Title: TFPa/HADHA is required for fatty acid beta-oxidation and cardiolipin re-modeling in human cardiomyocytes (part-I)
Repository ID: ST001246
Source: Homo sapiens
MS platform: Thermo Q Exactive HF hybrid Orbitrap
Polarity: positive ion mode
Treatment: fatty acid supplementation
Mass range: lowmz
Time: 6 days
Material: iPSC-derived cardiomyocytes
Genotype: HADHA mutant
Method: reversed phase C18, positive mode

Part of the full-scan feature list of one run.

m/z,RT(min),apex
210.3147,11.21,1.8e5
315.2102,11.21,1.6e5
159.0266,11.21,1.3e5
515.4126,11.21,6.9e4
157.1699,11.21,6.7e4
506.4202,11.21,5.8e4
125.0710,11.21,5.7e4
151.0303,11.21,1.5e5
129.7513,11.21,5.0e4
359.0995,11.22,1.6e5
165.9255,11.22,6.5e4
172.2060,11.22,5.1e4
239.1487,11.23,1.2e5
178.1227,11.23,1.1e5
140.1434,11.23,6.8e4
228.2325,11.23,6.6e4
372.2441,11.23,5.9e4
214.9523,11.24,2.3e5
190.0499,11.24,1.7e5
342.1677,11.25,1.6e5
146.0634,11.25,1.4e5
284.9102,11.25,1.2e5
201.0582,11.25,1.2e5
803.5430,11.25,7.0e4
179.1432,11.25,5.9e4
205.0746,11.25,5.0e4
184.9858,11.26,1.3e5
243.0195,11.26,1.3e5
133.1416,11.26,7.2e4
192.0736,11.27,2.2e5
465.3766,11.27,1.3e5
335.8687,11.27,7.4e4
357.1475,11.27,5.2e4
174.1276,11.27,5.2e4
692.4211,11.28,1.7e5
197.1675,11.28,1.6e5
187.1261,11.28,1.1e5
212.1972,11.28,5.8e4
214.0637,11.29,1.3e5
220.9344,11.29,7.1e4
164.9205,11.30,1.9e5
339.2360,11.30,1.8e5
168.0371,11.30,6.5e4
225.8815,11.30,5.9e4
314.7794,11.30,1.7e5
218.1209,11.30,6.3e4
194.1489,11.30,5.2e4
170.0271,11.30,4.6e4
214.1466,11.31,2.1e5
220.0510,11.31,1.9e5
196.1592,11.31,1.7e5
374.7346,11.31,6.2e4
217.0977,11.31,5.2e4
144.1383,11.31,1.8e5
276.8786,11.31,5.1e4
301.1944,11.32,2.3e5
210.3118,11.32,1.8e5
410.8565,11.32,1.1e5
213.2322,11.33,1.9e5
214.9523,11.33,1.8e5
214.0347,11.33,1.5e5
312.7822,11.33,7.0e4
122.0965,11.34,7.2e4
258.1499,11.34,1.4e5
278.8936,11.34,1.4e5
803.5419,11.34,6.8e4
362.9265,11.34,6.7e4
130.0500,11.34,6.6e4
239.1486,11.35,8.9e4
232.1142,11.35,8.8e4
217.9668,11.36,1.7e5
274.2741,11.36,1.3e5
207.0918,11.36,7.3e4
241.2222,11.36,5.1e4
130.1318,11.36,5.0e4
353.2656,11.37,1.3e5
437.3456,11.37,1.2e5
217.1049,11.37,6.0e4
432.6935,11.37,5.7e4
533.4424,11.37,5.5e4
515.4126,11.37,5.3e4
284.9103,11.37,6.4e4
186.1855,11.37,6.0e4
140.9036,11.37,5.5e4
223.0966,11.37,5.4e4
158.0232,11.38,8.6e4
408.3103,11.38,6.3e4
273.5472,11.38,4.8e4
212.1971,11.39,1.3e5
441.2974,11.39,1.2e5
156.1383,11.39,1.1e5
399.7574,11.39,6.6e4
430.6966,11.39,6.1e4
339.8016,11.39,5.9e4
172.1332,11.39,5.6e4
196.1796,11.39,1.8e5
189.0733,11.40,1.8e5
359.0996,11.40,1.7e5
506.4204,11.40,6.5e4
204.9538,11.40,6.1e4
233.9132,11.40,5.9e4
279.1357,11.41,1.7e5
382.2856,11.42,1.6e5
142.9386,11.42,5.3e4
228.1961,11.42,1.2e5
168.0373,11.42,6.0e4
188.0614,11.43,9.0e4
420.8851,11.43,6.9e4
167.1542,11.43,6.7e4
664.4568,11.43,6.6e4
342.1677,11.44,2.4e5
178.0951,11.44,1.9e5
198.8623,11.44,1.8e5
190.0499,11.44,1.7e5
201.0582,11.44,1.6e5
449.3372,11.44,1.2e5
207.0921,11.44,5.0e4
312.7824,11.44,6.4e4
130.1319,11.44,6.0e4
140.1434,11.44,5.8e4
165.1136,11.44,5.6e4
253.2407,11.44,4.8e4
430.2441,11.45,1.3e5
310.2006,11.45,1.1e5
494.4112,11.45,9.8e4
392.7956,11.45,5.7e4
371.1626,11.45,5.5e4
205.0746,11.45,5.1e4
315.2102,11.46,1.5e5
214.0638,11.46,1.2e5
130.1509,11.46,1.2e5
220.9343,11.46,7.4e4
125.0710,11.46,6.4e4
550.6287,11.46,5.5e4
158.9641,11.47,1.9e5
906.8457,11.47,1.2e5
237.0755,11.47,1.9e5
142.9964,11.47,1.6e5
880.8320,11.47,1.3e5
232.1140,11.47,7.0e4
122.0964,11.47,4.7e4
220.0510,11.48,2.3e5
196.1591,11.48,1.8e5
210.3157,11.48,1.6e5
448.3501,11.48,7.6e4
357.1473,11.48,6.8e4
225.8816,11.48,6.0e4
214.0314,11.49,1.8e5
279.0941,11.49,5.4e4
136.0871,11.50,5.8e4
279.1822,11.50,1.5e5
149.0332,11.50,9.4e4
380.2938,11.50,7.7e4
241.2222,11.50,6.0e4
140.9036,11.50,5.5e4
155.1544,11.50,5.3e4
415.2113,11.51,2.2e5
214.1120,11.51,2.0e5
217.9667,11.51,1.8e5
252.0457,11.51,1.7e5
187.1263,11.51,1.3e5
218.1514,11.51,7.5e4
217.1050,11.51,6.9e4
284.2776,11.51,5.2e4
214.9546,11.52,1.9e5
188.0615,11.52,6.0e4
341.7983,11.52,5.7e4
129.7519,11.52,4.7e4
339.2363,11.53,1.6e5
152.0473,11.53,1.4e5
538.3978,11.53,7.6e4
213.2325,11.54,2.2e5
214.9518,11.54,2.2e5
494.4113,11.55,7.2e4
212.1974,11.55,5.4e4
184.9857,11.55,6.4e4
319.1129,11.55,6.4e4
186.1856,11.55,5.3e4
210.3125,11.56,1.7e5
217.9697,11.56,1.7e5
130.0500,11.56,5.8e4
415.2726,11.57,2.0e5
288.9219,11.57,1.2e5
264.8524,11.57,1.2e5
185.1150,11.57,1.2e5
282.2794,11.57,5.6e4
196.1800,11.57,1.9e5
214.0341,11.57,1.7e5
156.1382,11.57,1.3e5
448.3500,11.57,1.2e5
207.0918,11.57,1.0e5
155.0028,11.57,4.8e4
196.1592,11.58,1.6e5
214.1120,11.58,1.4e5
232.1141,11.58,8.2e4
151.0965,11.58,7.8e4
239.1487,11.58,7.3e4
146.0634,11.58,5.9e4
140.1434,11.59,1.4e5
228.1962,11.59,7.6e4
